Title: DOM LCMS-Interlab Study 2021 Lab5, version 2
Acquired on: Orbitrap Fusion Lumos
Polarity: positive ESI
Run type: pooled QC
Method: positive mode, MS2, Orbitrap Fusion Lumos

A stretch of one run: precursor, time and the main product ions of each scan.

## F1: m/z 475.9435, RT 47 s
#Product m/z	Abundance (%)
174.0384	100
325.9346	22
343.9445	4
439.9668	20
457.9770	33
475.9428	19

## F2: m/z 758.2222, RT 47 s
#Product m/z	Abundance (%)
167.0553	26
225.0429	13
239.0951	24
281.0519	14
299.0617	100
355.0703	22
359.0285	46
415.0361	12
429.0887	20
503.1081	19

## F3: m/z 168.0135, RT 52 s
#Product m/z	Abundance (%)
67.9347	4
112.9760	8
116.9659	22
126.9718	6
130.9816	100
144.9973	66

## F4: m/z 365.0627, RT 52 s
#Product m/z	Abundance (%)
97.0283	6
98.0317	4
152.0567	100
153.0536	28
153.0601	86

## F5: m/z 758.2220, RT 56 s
#Product m/z	Abundance (%)
167.0552	25
239.0946	24
281.0519	16
299.0616	100
344.9766	16
355.0696	19
359.0284	39
415.0372	28
429.0887	33
503.1080	40

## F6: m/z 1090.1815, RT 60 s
#Product m/z	Abundance (%)
152.0565	100
174.0384	9
364.0653	65
727.1236	16

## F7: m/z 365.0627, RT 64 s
#Product m/z	Abundance (%)
97.0282	5
152.0567	100
153.0535	28
153.0601	87

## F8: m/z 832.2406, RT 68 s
#Product m/z	Abundance (%)
167.0555	18
221.0842	17
225.0425	22
239.0947	43
285.0098	28
299.0616	56
355.0699	100
359.0274	21
429.0898	17
503.1075	18

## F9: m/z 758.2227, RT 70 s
#Product m/z	Abundance (%)
91.0572	16
167.0553	29
239.0950	27
299.0617	100
344.9765	19
355.0701	22
359.0286	51
415.0376	18
429.0897	33
503.1076	32

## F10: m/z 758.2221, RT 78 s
#Product m/z	Abundance (%)
91.0572	15
149.0448	20
167.0554	25
239.0948	30
299.0618	100
355.0701	20
359.0284	52
415.0369	23
429.0891	33
503.1084	33

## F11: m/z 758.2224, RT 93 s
#Product m/z	Abundance (%)
167.0551	17
225.0429	17
239.0949	19
299.0616	100
344.9769	20
355.0695	19
359.0284	48
415.0367	18
429.0884	32
503.1080	26

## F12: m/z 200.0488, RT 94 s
#Product m/z	Abundance (%)
55.9343	38
72.9369	7
90.9475	11
96.9607	10
107.9503	6
114.9714	100
135.9453	29
153.9559	15
156.0114	8
158.9614	13

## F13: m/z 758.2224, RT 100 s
#Product m/z	Abundance (%)
149.0447	17
167.0555	26
225.0428	17
239.0949	23
299.0618	100
355.0702	28
359.0284	48
415.0359	26
429.0887	32
503.1078	32

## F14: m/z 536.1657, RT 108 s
#Product m/z	Abundance (%)
91.0571	7
149.0447	15
167.0552	28
239.0944	13
281.0511	17
299.0616	100
344.9767	12
359.0292	13
415.0363	19
503.1073	20

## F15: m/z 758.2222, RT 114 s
#Product m/z	Abundance (%)
149.0447	18
167.0552	26
225.0429	16
239.0948	24
299.0617	100
344.9769	17
355.0704	15
359.0285	53
429.0883	26
503.1074	25

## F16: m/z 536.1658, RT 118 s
#Product m/z	Abundance (%)
73.0467	10
149.0450	9
167.0551	23
239.0950	9
281.0517	14
299.0617	100
344.9763	12
359.0293	10
415.0370	27
503.1075	20

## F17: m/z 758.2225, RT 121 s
#Product m/z	Abundance (%)
167.0552	17
225.0427	18
239.0947	19
281.0510	16
299.0616	100
355.0698	25
359.0282	44
415.0367	20
429.0892	27
503.1076	37

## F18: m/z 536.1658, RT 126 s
#Product m/z	Abundance (%)
91.0573	8
149.0448	11
167.0553	19
239.0961	6
281.0513	15
299.0618	100
344.9764	13
359.0296	9
415.0366	23
503.1087	24

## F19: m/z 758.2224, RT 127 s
#Product m/z	Abundance (%)
149.0447	14
167.0553	19
225.0428	15
239.0949	21
299.0616	100
355.0699	15
359.0282	40
415.0366	16
429.0891	20
503.1075	30

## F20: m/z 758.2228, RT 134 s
#Product m/z	Abundance (%)
149.0447	14
167.0555	20
225.0430	18
239.0947	23
299.0617	100
355.0696	18
359.0286	36
429.0890	20
503.1085	25
758.2191	15

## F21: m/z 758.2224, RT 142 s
#Product m/z	Abundance (%)
149.0448	16
167.0553	24
225.0430	18
239.0948	33
299.0619	100
355.0704	22
359.0290	60
415.0368	19
429.0887	31
503.1079	39

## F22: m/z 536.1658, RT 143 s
#Product m/z	Abundance (%)
90.9765	8
149.0448	16
167.0553	21
239.0955	9
281.0514	18
299.0617	100
344.9765	14
415.0366	22
471.7958	7
503.1068	17

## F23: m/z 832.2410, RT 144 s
#Product m/z	Abundance (%)
167.0554	15
225.0428	12
239.0952	28
281.0515	11
285.0096	19
299.0618	43
355.0701	100
359.0283	20
415.0367	11
429.0891	11

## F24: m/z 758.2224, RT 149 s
#Product m/z	Abundance (%)
167.0553	29
225.0428	28
239.0947	28
285.0095	17
299.0617	100
355.0698	28
359.0288	46
415.0367	23
429.0890	30
503.1075	27

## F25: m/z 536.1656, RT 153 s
#Product m/z	Abundance (%)
149.0446	11
167.0555	18
239.0949	10
281.0507	17
299.0616	100
344.9764	15
359.0286	15
363.7906	10
415.0363	21
503.1080	19

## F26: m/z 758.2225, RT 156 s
#Product m/z	Abundance (%)
149.0445	16
167.0555	24
225.0424	16
239.0947	27
299.0617	100
355.0698	22
359.0285	47
415.0372	16
429.0892	29
503.1069	26

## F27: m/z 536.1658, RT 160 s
#Product m/z	Abundance (%)
90.9765	9
91.0573	9
149.0450	13
167.0554	16
281.0517	18
299.0618	100
344.9771	17
359.0291	12
415.0361	20
503.1069	20

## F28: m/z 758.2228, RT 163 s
#Product m/z	Abundance (%)
167.0553	26
225.0427	18
239.0947	27
299.0617	100
344.9763	24
355.0699	30
359.0287	49
415.0367	24
429.0890	27
503.1083	35

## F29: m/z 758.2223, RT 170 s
#Product m/z	Abundance (%)
149.0448	17
167.0552	25
225.0428	17
239.0950	30
299.0618	100
355.0705	25
359.0283	53
415.0377	25
429.0891	31
503.1080	31

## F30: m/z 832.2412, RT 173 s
#Product m/z	Abundance (%)
167.0554	20
221.0855	16
225.0426	15
239.0951	34
281.0515	13
285.0100	28
299.0617	73
355.0703	100
359.0277	22
415.0370	21

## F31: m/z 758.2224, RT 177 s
#Product m/z	Abundance (%)
149.0447	17
167.0553	27
225.0427	26
239.0949	26
299.0617	100
355.0705	32
359.0285	53
415.0370	28
429.0889	34
503.1086	32

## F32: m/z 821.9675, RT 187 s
#Product m/z	Abundance (%)
156.0111	4
248.9863	7
312.9480	16
329.9506	7
330.9585	5
404.9978	8
410.9418	25
564.9526	4
566.9529	100

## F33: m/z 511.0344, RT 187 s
#Product m/z	Abundance (%)
92.0494	5
108.0443	6
156.0114	69
157.0148	26
256.0208	100
257.0237	80

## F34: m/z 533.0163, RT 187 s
#Product m/z	Abundance (%)
278.0025	100
279.0052	14
279.9984	85
391.0467	7

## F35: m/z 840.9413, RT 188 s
#Product m/z	Abundance (%)
349.9325	13
424.9796	9
430.9235	18
442.9902	4
488.9416	6
586.9350	100

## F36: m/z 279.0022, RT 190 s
#Product m/z	Abundance (%)
58.9269	2
66.9088	2
75.0515	2
113.0647	3
121.9909	7
124.9454	2
156.9662	3
213.8577	2
279.0058	100

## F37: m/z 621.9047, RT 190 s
#Product m/z	Abundance (%)
186.0221	38
213.0330	100
276.9950	35
278.0036	5
367.8994	7
557.9424	5
621.9053	26

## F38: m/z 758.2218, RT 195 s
#Product m/z	Abundance (%)
167.0553	21
225.0429	21
239.0949	26
281.0515	18
299.0617	100
344.9765	18
355.0699	25
359.0285	51
429.0892	30
503.1079	26

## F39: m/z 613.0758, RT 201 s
#Product m/z	Abundance (%)
245.9823	6
246.9901	24
273.9773	10
389.0198	21
390.0273	100
391.0352	13
407.0302	46
434.0172	13
435.0249	33
613.0752	5

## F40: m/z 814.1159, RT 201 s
#Product m/z	Abundance (%)
224.0292	15
295.9591	6
312.9617	12
336.9618	16
354.9724	6
413.0168	8
457.0067	100
475.0172	60
591.0670	21
635.0571	31

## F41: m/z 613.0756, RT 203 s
#Product m/z	Abundance (%)
246.9899	18
273.9773	9
389.0198	23
390.0255	87
391.0307	100
392.0384	12
407.0303	11
408.0332	21
435.0229	28
436.0282	34

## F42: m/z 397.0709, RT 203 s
#Product m/z	Abundance (%)
174.0227	4
192.0330	65
210.0436	100
218.0129	6
228.0541	9
236.0228	82
254.0334	83
327.1013	34
353.0806	10
397.0704	45

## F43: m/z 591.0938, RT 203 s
#Product m/z	Abundance (%)
297.0638	17
324.0531	27
325.0583	18
328.0501	76
329.0532	100
340.0504	34
341.0537	64
369.0479	17
412.0353	32
413.0383	61

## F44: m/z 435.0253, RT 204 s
#Product m/z	Abundance (%)
229.9872	31
247.9977	17
273.9770	82
347.0452	20
391.0349	100
435.0245	76

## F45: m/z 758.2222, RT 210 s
#Product m/z	Abundance (%)
149.0444	15
167.0554	26
225.0427	17
239.0948	17
299.0616	100
355.0701	17
359.0284	46
415.0366	22
429.0888	23
503.1078	31

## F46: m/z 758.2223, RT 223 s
#Product m/z	Abundance (%)
167.0552	22
239.0950	27
281.0509	16
285.0091	14
299.0616	100
355.0700	22
359.0286	48
415.0376	20
429.0885	25
503.1078	36

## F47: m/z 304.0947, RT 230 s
#Product m/z	Abundance (%)
163.8853	5
180.8879	21
190.8721	8
191.8799	5
208.8829	100
209.8832	5
226.8934	86
253.8809	11
280.8676	28
280.9046	5

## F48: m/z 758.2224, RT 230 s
#Product m/z	Abundance (%)
167.0553	24
225.0428	15
239.0947	23
299.0618	100
344.9763	18
355.0706	19
359.0286	43
415.0363	24
429.0886	25
503.1081	32

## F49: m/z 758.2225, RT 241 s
#Product m/z	Abundance (%)
149.0447	17
167.0553	29
225.0425	19
239.0950	23
299.0618	100
355.0699	23
359.0286	58
415.0371	20
429.0887	30
503.1083	28

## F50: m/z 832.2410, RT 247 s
#Product m/z	Abundance (%)
221.0845	19
225.0425	25
239.0949	37
281.0507	17
285.0097	39
299.0620	63
355.0700	100
359.0284	32
415.0369	20
429.0886	22

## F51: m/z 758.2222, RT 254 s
#Product m/z	Abundance (%)
149.0447	16
167.0553	26
225.0428	26
239.0944	25
299.0616	100
355.0697	30
359.0283	49
415.0363	22
429.0882	27
503.1073	25

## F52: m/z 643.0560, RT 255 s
#Product m/z	Abundance (%)
265.0979	6
322.0645	100
388.0423	38
445.0541	6
479.0844	14
481.0993	9
482.2513	6
495.0790	32
543.0458	24
643.0560	70

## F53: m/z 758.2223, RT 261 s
#Product m/z	Abundance (%)
167.0552	22
225.0424	20
239.0949	22
281.0511	17
299.0617	100
355.0701	28
359.0286	50
415.0374	24
429.0891	33
503.1074	31

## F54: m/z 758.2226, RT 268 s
#Product m/z	Abundance (%)
167.0553	22
225.0429	19
239.0947	31
299.0616	100
344.9765	26
355.0699	29
359.0283	50
415.0368	22
429.0887	28
503.1077	31

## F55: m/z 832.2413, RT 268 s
#Product m/z	Abundance (%)
167.0555	15
221.0845	14
225.0431	14
239.0949	30
285.0092	22
299.0617	61
355.0701	100
359.0285	22
373.0799	12
415.0374	21

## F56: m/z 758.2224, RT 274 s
#Product m/z	Abundance (%)
167.0553	26
239.0948	30
281.0515	15
299.0616	100
355.0697	29
359.0285	36
415.0369	19
429.0888	30
503.1075	39
758.2255	18

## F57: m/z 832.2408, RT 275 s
#Product m/z	Abundance (%)
167.0553	17
225.0431	13
239.0949	46
285.0098	28
299.0618	76
344.9771	15
355.0698	100
359.0291	18
415.0376	15
429.0889	13

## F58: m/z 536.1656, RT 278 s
#Product m/z	Abundance (%)
167.0553	33
281.0511	19
299.0617	100
344.9759	16
363.7893	15
415.0369	29
426.7988	15
471.7961	19
489.8073	16
503.1086	25

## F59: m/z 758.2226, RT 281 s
#Product m/z	Abundance (%)
167.0553	33
225.0427	19
239.0950	25
281.0514	21
299.0617	100
344.9768	19
359.0286	48
415.0366	25
429.0891	29
503.1084	36

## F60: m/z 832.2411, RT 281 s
#Product m/z	Abundance (%)
167.0551	17
239.0948	32
281.0517	15
285.0095	22
299.0619	59
344.9769	12
355.0699	100
359.0291	18
415.0350	12
429.0893	12

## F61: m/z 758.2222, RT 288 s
#Product m/z	Abundance (%)
167.0551	22
225.0426	16
239.0949	22
281.0515	19
299.0618	100
355.0698	22
359.0287	41
415.0374	21
429.0893	21
503.1081	30

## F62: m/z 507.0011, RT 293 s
#Product m/z	Abundance (%)
80.9476	6
90.9765	9
105.0289	6
276.9949	33
278.0022	12
296.1764	6
309.9742	7
334.7127	7
472.0479	7
507.0011	100

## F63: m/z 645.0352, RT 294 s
#Product m/z	Abundance (%)
156.0112	11
235.0169	31
236.0246	10
326.0586	11
341.0459	17
342.0536	14
359.1260	11
465.0682	14
490.0304	55
645.0348	100

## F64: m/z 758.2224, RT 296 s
#Product m/z	Abundance (%)
167.0552	25
225.0429	17
239.0951	23
299.0616	100
344.9770	15
355.0697	22
359.0283	45
415.0373	27
429.0886	32
503.1081	25

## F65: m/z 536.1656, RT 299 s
#Product m/z	Abundance (%)
149.0448	14
167.0553	26
281.0507	13
299.0616	100
344.9760	17
381.7999	13
415.0373	18
471.7964	15
489.8068	20
503.1095	11

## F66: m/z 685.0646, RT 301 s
#Product m/z	Abundance (%)
220.0148	6
239.0946	4
250.0833	18
278.0024	10
359.0283	5
360.0282	6
412.0386	13
429.0876	4
430.0891	10
685.0635	100

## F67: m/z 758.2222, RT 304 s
#Product m/z	Abundance (%)
149.0448	17
167.0552	23
225.0429	19
239.0947	27
299.0618	100
355.0705	33
359.0286	55
415.0373	27
429.0891	35
503.1080	35

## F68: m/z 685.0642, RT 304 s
#Product m/z	Abundance (%)
225.0426	42
239.0948	55
250.0838	100
251.0868	65
355.0688	42
359.0288	57
361.0268	55
412.0403	66
413.0419	65
431.0864	88

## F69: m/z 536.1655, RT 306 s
#Product m/z	Abundance (%)
167.0552	20
281.0511	16
299.0617	100
318.7920	12
344.9762	19
363.7901	12
415.0369	17
471.7947	19
489.8069	20
503.1072	13

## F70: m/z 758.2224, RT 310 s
#Product m/z	Abundance (%)
167.0553	23
225.0429	19
239.0948	27
299.0618	100
355.0702	21
359.0287	43
415.0370	20
429.0889	24
503.1081	28
758.2197	16

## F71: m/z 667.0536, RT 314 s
#Product m/z	Abundance (%)
80.9477	5
257.0347	4
355.0292	7
412.0392	12
413.0484	6
482.0375	9
510.0334	13
511.0413	11
598.3593	3
667.0527	100

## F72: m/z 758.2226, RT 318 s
#Product m/z	Abundance (%)
167.0553	26
225.0429	16
239.0949	25
281.0517	14
299.0616	100
355.0699	22
359.0283	49
415.0370	24
429.0891	22
503.1075	28

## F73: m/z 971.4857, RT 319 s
#Product m/z	Abundance (%)
189.1638	5
246.9392	4
421.3461	8
448.6840	4
518.3494	4
601.4099	100
619.4198	6
754.9233	5
795.4504	6
843.4670	5

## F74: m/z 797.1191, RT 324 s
#Product m/z	Abundance (%)
156.0113	30
201.0112	7
226.0865	7
235.0536	96
253.0640	27
315.0099	8
390.0578	100
524.0940	17
545.0622	8
769.1233	7

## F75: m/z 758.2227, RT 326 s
#Product m/z	Abundance (%)
149.0449	17
167.0553	22
239.0946	25
299.0617	100
355.0703	32
359.0282	50
415.0362	24
429.0887	31
503.1075	38
758.2214	19

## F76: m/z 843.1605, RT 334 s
#Product m/z	Abundance (%)
156.0113	19
167.0702	8
235.0534	26
267.0796	16
422.0833	100

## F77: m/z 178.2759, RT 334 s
#Product m/z	Abundance (%)
55.9343	70
91.0541	20
114.9712	100
121.0103	13
122.0182	23
127.9795	24
132.9586	14
137.9873	14
145.9901	13
150.0132	48

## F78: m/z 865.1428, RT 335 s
#Product m/z	Abundance (%)
189.0520	7
257.0353	20
259.0312	4
288.0535	8
444.0655	100
445.0684	39
446.0632	78

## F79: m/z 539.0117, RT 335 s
#Product m/z	Abundance (%)
156.0111	4
193.0314	6
264.9612	5
381.0228	5
445.9923	42
461.9874	5
489.9822	100
521.0009	7
531.0087	4
539.0109	13

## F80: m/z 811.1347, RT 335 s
#Product m/z	Abundance (%)
108.0443	5
156.0114	26
235.0535	100
390.0577	77
422.0840	17

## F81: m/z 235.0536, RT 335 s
#Product m/z	Abundance (%)
138.0662	21
162.0505	33
177.0742	15
179.0112	13
194.0349	12
195.0875	63
204.0310	25
219.0309	12
220.0289	10
221.0334	100

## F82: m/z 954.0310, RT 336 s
#Product m/z	Abundance (%)
182.7956	8
187.9225	8
311.6720	10
412.0399	100
444.0663	27
621.4851	10
733.2524	9
747.6674	11
873.8166	10
922.0128	11

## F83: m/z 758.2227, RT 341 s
#Product m/z	Abundance (%)
149.0447	14
167.0552	20
239.0947	29
299.0616	100
355.0695	25
359.0285	36
415.0359	26
429.0883	25
503.1086	24
758.2222	17

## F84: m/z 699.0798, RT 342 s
#Product m/z	Abundance (%)
193.0330	3
247.0417	5
250.0857	15
278.0049	13
412.0427	6
502.0573	2
535.1122	2
536.1202	4
537.1280	3
699.0852	100

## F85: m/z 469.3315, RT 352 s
#Product m/z	Abundance (%)
90.9762	35
138.8407	26
230.9478	26
363.7882	39
380.7381	100
381.8001	39
415.7433	24
452.3236	52

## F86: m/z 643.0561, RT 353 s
#Product m/z	Abundance (%)
156.0110	10
322.0641	11
323.0720	15
324.0797	19
325.0876	29
340.0747	20
415.1219	8
488.0510	61
495.0788	10
643.0547	100

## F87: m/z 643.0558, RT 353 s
#Product m/z	Abundance (%)
323.0690	21
324.0778	22
325.0851	39
326.0907	29
340.0743	14
341.0772	17
416.1240	12
488.0510	24
489.0535	100
496.0811	15

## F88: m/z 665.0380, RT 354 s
#Product m/z	Abundance (%)
80.9476	5
82.9441	4
90.9765	5
112.8416	4
279.6985	4
378.1257	4
385.0751	4
418.0533	13
509.0266	7
665.0379	100

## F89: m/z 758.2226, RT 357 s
#Product m/z	Abundance (%)
149.0447	13
167.0553	20
239.0949	24
299.0617	100
355.0701	27
359.0285	39
415.0367	18
429.0889	30
503.1080	35
758.2205	15

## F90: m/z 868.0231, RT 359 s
#Product m/z	Abundance (%)
153.1747	5
156.0111	12
191.7715	6
417.3764	7
458.0051	19
488.7540	7
549.0485	12
711.5768	8
713.0189	21
868.0221	100

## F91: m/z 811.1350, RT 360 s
#Product m/z	Abundance (%)
156.0112	19
167.0701	43
193.0315	5
235.0533	72
267.0794	19
315.0099	8
390.0571	100
545.0606	6

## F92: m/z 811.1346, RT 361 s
#Product m/z	Abundance (%)
156.0114	35
167.0702	56
168.0736	17
235.0535	100
236.0567	37
267.0799	23
268.0825	11
315.0105	11
390.0575	92
391.0604	86

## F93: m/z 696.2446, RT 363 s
#Product m/z	Abundance (%)
215.9712	7
275.9924	100
287.9923	7
289.0003	9
299.9923	8
360.0134	7
378.0241	61
534.1910	11
576.2012	32
696.2440	11

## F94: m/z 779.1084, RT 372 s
#Product m/z	Abundance (%)
156.0112	6
226.0860	10
235.0535	100
242.0809	4
390.0576	20
524.0940	14
779.1069	36

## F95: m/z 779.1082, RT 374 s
#Product m/z	Abundance (%)
156.0112	6
226.0858	8
227.0895	5
235.0533	100
236.0565	41
242.0807	4
390.0574	15
391.0603	14
524.0938	6
525.0972	13

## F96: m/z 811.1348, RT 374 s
#Product m/z	Abundance (%)
156.0113	15
167.0701	39
193.0317	6
201.0118	5
235.0534	77
267.0796	16
315.0098	7
390.0574	100
779.1000	5
811.1290	5

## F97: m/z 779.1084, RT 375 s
#Product m/z	Abundance (%)
156.0112	6
226.0861	12
235.0535	100
236.0567	18
237.0492	22
242.0810	6
390.0577	15
392.0547	11
524.0942	7
526.0931	9

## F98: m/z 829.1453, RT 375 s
#Product m/z	Abundance (%)
156.0112	40
179.0699	10
235.0535	95
390.0580	100
391.8550	8
408.0680	23
422.0835	16
563.0709	16
581.2464	9
797.1183	35

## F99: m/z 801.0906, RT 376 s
#Product m/z	Abundance (%)
89.0085	2
241.2686	2
257.0346	9
315.2645	3
412.0388	18
546.0743	3
560.3201	3
611.0549	3
651.1929	3
801.0889	100

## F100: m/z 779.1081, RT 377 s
#Product m/z	Abundance (%)
226.0860	10
235.0535	100
236.0569	51
237.0493	26
238.0529	10
243.0842	5
390.0581	10
525.0983	9
526.0923	5
527.0942	8

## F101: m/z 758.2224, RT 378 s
#Product m/z	Abundance (%)
167.0553	25
225.0430	18
239.0949	20
299.0617	100
344.9769	17
355.0696	26
359.0284	39
429.0898	25
503.1075	37
758.2237	17

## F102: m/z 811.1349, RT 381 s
#Product m/z	Abundance (%)
156.0111	18
167.0701	42
226.0867	5
235.0535	61
267.0794	20
315.0102	9
390.0579	100
524.0945	10
644.6908	5
779.0712	5

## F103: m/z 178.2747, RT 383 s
#Product m/z	Abundance (%)
55.9343	57
91.0540	13
96.9607	13
109.9693	8
114.9479	11
114.9713	100
127.9797	17
132.9587	12
145.9901	12
155.9747	18

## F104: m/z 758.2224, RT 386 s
#Product m/z	Abundance (%)
149.0448	17
167.0552	18
225.0427	16
239.0946	26
299.0617	100
355.0701	22
359.0285	51
415.0377	22
429.0886	24
503.1088	26

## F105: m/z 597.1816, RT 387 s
#Product m/z	Abundance (%)
278.0028	10
342.1673	100
597.1807	99

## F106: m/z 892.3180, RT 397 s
#Product m/z	Abundance (%)
469.3317	69
582.2639	100
600.2758	31
604.2728	8
621.2154	8
628.2632	8
634.4240	8
674.8517	9
716.2820	20
776.3110	9

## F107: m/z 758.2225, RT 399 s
#Product m/z	Abundance (%)
149.0449	17
167.0552	25
225.0430	19
239.0948	24
299.0618	100
355.0705	22
359.0289	41
415.0369	19
429.0889	29
503.1075	31

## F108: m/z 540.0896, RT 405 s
#Product m/z	Abundance (%)
89.0594	7
90.9765	6
151.0388	54
156.0112	28
234.0452	8
235.0534	100
306.0428	19
351.3169	5
475.6919	5
540.0894	52

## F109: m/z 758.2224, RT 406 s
#Product m/z	Abundance (%)
167.0550	27
225.0421	19
239.0948	17
299.0614	100
344.9757	14
355.0693	22
359.0281	50
415.0362	20
429.0882	28
503.1071	30

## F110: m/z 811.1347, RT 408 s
#Product m/z	Abundance (%)
156.0114	28
167.0703	28
193.0858	21
226.0862	9
227.0941	16
235.0536	85
267.0799	9
390.0577	100
524.0941	17
577.0877	9

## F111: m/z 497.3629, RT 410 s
#Product m/z	Abundance (%)
81.0264	5
90.9764	8
112.1059	5
208.9751	5
256.8098	5
408.7606	5
497.3625	100

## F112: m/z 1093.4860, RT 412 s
#Product m/z	Abundance (%)
175.1480	16
189.1635	26
217.1588	11
407.3311	59
453.3365	55
561.3564	20
579.3687	87
597.3792	100
737.3898	40
791.4226	10

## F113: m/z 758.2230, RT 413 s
#Product m/z	Abundance (%)
149.0446	14
167.0552	24
225.0429	16
239.0947	23
299.0616	100
355.0700	18
359.0284	44
415.0369	21
429.0885	21
503.1081	24

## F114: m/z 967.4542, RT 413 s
#Product m/z	Abundance (%)
189.1642	12
334.3775	9
566.7972	10
579.3691	19
593.0609	9
597.3790	100
645.5099	9
739.0099	12
746.4996	11
791.4183	11

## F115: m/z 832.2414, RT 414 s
#Product m/z	Abundance (%)
149.0448	13
167.0553	24
221.0839	23
225.0430	21
239.0948	44
285.0098	34
299.0616	72
355.0699	100
359.0287	19
429.0884	14

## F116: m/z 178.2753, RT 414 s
#Product m/z	Abundance (%)
55.9343	59
91.0540	14
96.9608	8
114.9481	8
114.9712	100
127.9795	19
132.9584	16
137.9875	7
145.9902	7
155.9746	14

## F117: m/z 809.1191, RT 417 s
#Product m/z	Abundance (%)
235.0533	17
324.0797	19
340.0748	40
400.0986	7
415.1221	20
479.0842	27
495.0792	39
543.0457	8
622.0870	5
777.0927	100

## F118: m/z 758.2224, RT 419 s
#Product m/z	Abundance (%)
149.0447	15
167.0552	24
225.0429	17
239.0947	29
299.0617	100
355.0697	22
359.0284	48
415.0369	20
429.0894	22
503.1075	32
